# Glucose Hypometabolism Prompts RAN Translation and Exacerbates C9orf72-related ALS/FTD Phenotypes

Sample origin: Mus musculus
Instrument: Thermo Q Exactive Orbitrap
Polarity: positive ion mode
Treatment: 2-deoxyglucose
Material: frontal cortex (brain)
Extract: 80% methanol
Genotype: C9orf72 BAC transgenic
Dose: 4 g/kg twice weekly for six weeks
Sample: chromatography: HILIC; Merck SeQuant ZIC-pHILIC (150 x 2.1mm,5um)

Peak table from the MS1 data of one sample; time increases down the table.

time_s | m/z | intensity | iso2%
652 | 715.061 | 1.8e5 | -
652 | 292.648 | 1.7e5 | -
652 | 711.067 | 1.7e5 | -
652 | 563.124 | 1.2e5 | -
652 | 200.102 | 1.2e5 | -
652 | 504.023 | 1.1e5 | -
652 | 709.069 | 1.0e5 | -
652 | 717.057 | 9.5e4 | -
652 | 360.149 | 8.9e4 | -
652 | 322.105 | 7.8e4 | -
652 | 219.097 | 7.4e4 | -
652 | 84.081 | 6.5e4 | -
652 | 191.163 | 6.5e4 | -
652 | 356.155 | 6.5e4 | -
652 | 412.112 | 6.2e4 | -
652 | 122.027 | 6.2e4 | -
652 | 157.097 | 5.6e4 | -
652 | 164.073 | 5.3e4 | -
653 | 309.128 | 5.5e5 | -
653 | 320.090 | 2.3e5 | -
653 | 541.146 | 1.1e5 | -
653 | 261.107 | 9.2e4 | -
654 | 264.046 | 5.5e5 | -
654 | 399.128 | 2.1e5 | -
654 | 198.010 | 1.5e5 | -
654 | 259.113 | 1.3e5 | -
654 | 204.086 | 8.5e4 | -
655 | 133.074 | 4.6e5 | -
655 | 452.042 | 2.8e5 | -
655 | 134.081 | 2.7e5 | -
655 | 184.047 | 2.7e5 | -
655 | 315.142 | 2.6e5 | -
655 | 171.094 | 2.5e5 | -
655 | 588.190 | 2.0e5 | -
655 | 184.094 | 1.8e5 | -
655 | 184.006 | 1.6e5 | -
655 | 174.127 | 9.6e4 | -
655 | 359.167 | 8.9e4 | -
655 | 207.159 | 8.3e4 | -
655 | 309.052 | 7.1e4 | -
655 | 318.201 | 4.8e4 | -
655 | 386.025 | 4.5e4 | -
655 | 105.110 | 4.2e4 | -
655 | 124.112 | 4.1e4 | -
656 | 86.096 | 2.2e5 | -
656 | 374.065 | 1.1e5 | -
656 | 325.105 | 8.9e4 | -
658 | 395.160 | 5.1e5 | -
658 | 166.026 | 4.0e5 | -
658 | 140.010 | 2.7e5 | -
658 | 98.983 | 2.4e5 | -
658 | 420.101 | 2.2e5 | -
658 | 87.016 | 1.7e5 | -
658 | 126.127 | 1.2e5 | -
659 | 427.104 | 5.6e5 | -
659 | 878.196 | 2.4e5 | -
659 | 97.028 | 1.1e5 | -
659 | 717.112 | 9.9e4 | -
659 | 77.235 | 3.8e4 | -
660 | 184.086 | 4.9e5 | -
660 | 553.117 | 2.0e5 | -
660 | 115.094 | 1.2e5 | -
660 | 172.169 | 8.7e4 | -
660 | 94.052 | 6.2e4 | -
661 | 263.049 | 4.0e5 | -
661 | 218.113 | 3.8e5 | -
661 | 288.074 | 2.5e5 | -
661 | 179.063 | 9.3e4 | -
662 | 135.047 | 7.3e4 | -
662 | 259.113 | 5.1e4 | -
664 | 251.069 | 4.6e5 | -
664 | 340.027 | 3.8e5 | -
664 | 336.139 | 3.0e5 | -
664 | 98.984 | 1.5e5 | -
664 | 339.107 | 1.4e5 | -
664 | 392.235 | 1.2e5 | -
664 | 199.180 | 1.1e5 | -
664 | 200.022 | 7.3e4 | -
664 | 304.174 | 6.9e4 | -
664 | 184.108 | 4.2e4 | -
665 | 156.042 | 3.2e5 | -
665 | 76.075 | 3.1e5 | -
665 | 308.145 | 1.9e5 | -
665 | 233.125 | 1.1e5 | -
665 | 415.193 | 1.1e5 | -
665 | 198.075 | 1.1e5 | -
665 | 112.112 | 7.0e4 | -
665 | 290.134 | 6.4e4 | -
665 | 123.091 | 3.6e4 | -
666 | 655.152 | 5.5e5 | -
666 | 175.082 | 3.9e5 | -
666 | 215.102 | 3.4e5 | -
666 | 677.133 | 1.6e5 | -
666 | 184.010 | 8.3e4 | -
666 | 150.112 | 7.2e4 | -
666 | 400.243 | 6.9e4 | -
666 | 412.111 | 6.8e4 | -
666 | 210.111 | 6.5e4 | -
666 | 126.091 | 6.4e4 | -
666 | 168.065 | 6.0e4 | -
